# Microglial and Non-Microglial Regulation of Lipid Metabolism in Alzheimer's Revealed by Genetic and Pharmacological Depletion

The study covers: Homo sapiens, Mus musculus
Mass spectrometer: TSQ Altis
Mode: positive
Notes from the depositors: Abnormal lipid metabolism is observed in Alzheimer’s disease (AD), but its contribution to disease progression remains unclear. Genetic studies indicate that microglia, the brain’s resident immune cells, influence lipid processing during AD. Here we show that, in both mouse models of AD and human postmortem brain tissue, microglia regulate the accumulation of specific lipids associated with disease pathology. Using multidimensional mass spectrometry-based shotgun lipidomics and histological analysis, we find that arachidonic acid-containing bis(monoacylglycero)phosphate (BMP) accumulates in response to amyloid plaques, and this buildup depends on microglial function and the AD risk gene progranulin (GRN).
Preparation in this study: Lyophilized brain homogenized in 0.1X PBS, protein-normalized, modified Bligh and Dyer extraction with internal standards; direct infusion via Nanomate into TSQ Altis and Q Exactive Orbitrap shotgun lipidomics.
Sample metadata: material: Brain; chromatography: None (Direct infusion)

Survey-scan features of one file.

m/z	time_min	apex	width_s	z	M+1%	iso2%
872.5	0.73	6.3e5	23	-	-	-
582.6	0.73	4.9e5	8	-	-	-
643.1	0.73	3.5e5	7	-	-	-
665.7	0.73	3.3e5	10	-	-	-
858.2	0.73	3.1e5	4	-	-	-
973.9	0.73	3.0e5	10	-	-	-
578.3	0.74	7.6e5	3	-	-	-
580.1	0.74	6.4e5	10	-	-	-
579.3	0.74	6.2e5	9	-	-	-
581.0	0.74	5.2e5	4	-	-	-
691.2	0.74	4.8e5	10	-	-	-
584.9	0.74	4.2e5	6	-	-	-
825.4	0.74	4.1e5	6	-	-	-
960.4	0.74	3.6e5	13	-	-	-
673.5	0.74	3.4e5	3	-	-	-
566.7	0.74	3.3e5	6	-	-	-
953.2	0.74	3.1e5	6	-	-	-
554.9	0.74	7.9e5	6	-	-	-
723.9	0.74	7.0e5	7	-	-	-
599.2	0.74	5.8e5	10	-	-	-
595.3	0.74	5.5e5	21	-	-	-
585.9	0.74	4.3e5	6	-	-	-
987.5	0.74	3.6e5	48	-	-	-
863.6	0.74	3.4e5	17	-	-	-
587.9	0.74	3.1e5	3	-	-	-
958.2	0.74	3.1e5	9	-	-	-
684.5	0.75	1.2e6	7	1	43	-
555.9	0.75	7.1e5	13	-	-	-
983.6	0.75	4.6e5	4	1	68	-
752.1	0.75	4.3e5	7	-	-	-
940.6	0.75	4.1e5	9	-	-	-
656.8	0.75	3.1e5	9	-	-	-
613.9	0.76	5.6e5	4	-	-	-
600.4	0.76	5.2e5	11	-	-	-
870.3	0.76	3.5e5	5	-	-	-
938.7	0.76	3.1e5	11	-	-	-
576.4	0.77	9.8e5	10	-	-	-
753.4	0.77	8.2e5	267	-	-	-
804.5	0.77	7.4e5	268	-	-	-
513.8	0.77	4.0e5	12	-	-	-
628.5	0.77	3.7e5	8	-	-	-
507.5	0.77	3.6e5	5	-	-	-
581.3	0.78	9.7e5	2	-	-	-
583.2	0.78	9.5e5	14	-	-	-
904.4	0.78	8.4e5	3	-	-	-
582.2	0.78	8.1e5	4	-	-	-
910.5	0.78	5.5e5	25	-	-	-
518.2	0.78	5.3e5	26	-	-	-
605.0	0.78	4.5e5	8	-	-	-
903.4	0.78	3.4e5	8	-	-	-
878.8	0.78	3.2e5	5	-	-	-
996.2	0.78	3.0e5	7	-	-	-
550.3	0.79	1.1e6	38	-	-	-
691.5	0.79	4.7e5	3	-	-	-
596.3	0.79	4.7e5	15	-	-	-
524.8	0.79	4.6e5	4	-	-	-
577.8	0.79	4.2e5	8	-	-	-
924.5	0.79	3.2e5	299	-	-	-
754.4	0.79	8.8e5	261	-	-	-
597.5	0.79	5.0e5	16	-	-	-
580.5	0.79	4.5e5	5	-	-	-
642.1	0.79	4.4e5	9	-	-	-
937.5	0.79	4.1e5	288	-	-	-
686.0	0.79	4.0e5	5	-	-	-
542.3	0.79	3.9e5	16	-	-	-
632.6	0.79	3.6e5	6	-	-	-
901.3	0.79	3.4e5	13	-	-	-
968.5	0.79	3.0e5	262	1	86	-
757.5	0.80	1.0e6	11	-	-	-
541.2	0.80	6.4e5	10	-	-	-
778.1	0.80	4.5e5	5	-	-	-
599.0	0.80	4.5e5	3	-	-	-
594.5	0.80	4.0e5	8	-	-	-
623.2	0.80	3.6e5	5	-	-	-
875.6	0.80	3.4e5	257	-	-	-
714.1	0.80	3.3e5	4	-	-	-
885.5	0.80	3.2e5	270	-	-	-
881.8	0.80	3.2e5	14	-	-	-
698.4	0.81	1.3e6	2	-	-	-
603.4	0.81	4.6e5	259	-	-	-
953.6	0.81	3.7e5	19	-	-	-
646.6	0.81	3.7e5	4	-	-	-
664.8	0.81	3.4e5	7	-	-	-
874.7	0.81	3.3e5	3	-	-	-
973.5	0.81	3.0e5	17	-	-	-
877.9	0.81	3.0e5	5	-	-	-
648.4	0.82	8.9e5	4	-	-	-
601.3	0.82	7.6e5	16	-	-	-
650.3	0.82	5.9e5	259	-	-	-
822.3	0.82	4.3e5	4	-	-	-
585.5	0.82	4.3e5	7	-	-	-
941.7	0.82	3.9e5	13	-	-	-
629.4	0.82	3.8e5	258	-	-	-
728.1	0.82	3.4e5	6	-	-	-
979.5	0.82	3.1e5	10	-	-	-
894.5	0.83	8.0e5	4	-	-	-
570.7	0.83	6.6e5	6	-	-	-
893.4	0.83	6.1e5	10	-	-	-
893.7	0.83	5.3e5	3	-	-	-
544.3	0.83	4.7e5	14	-	-	-
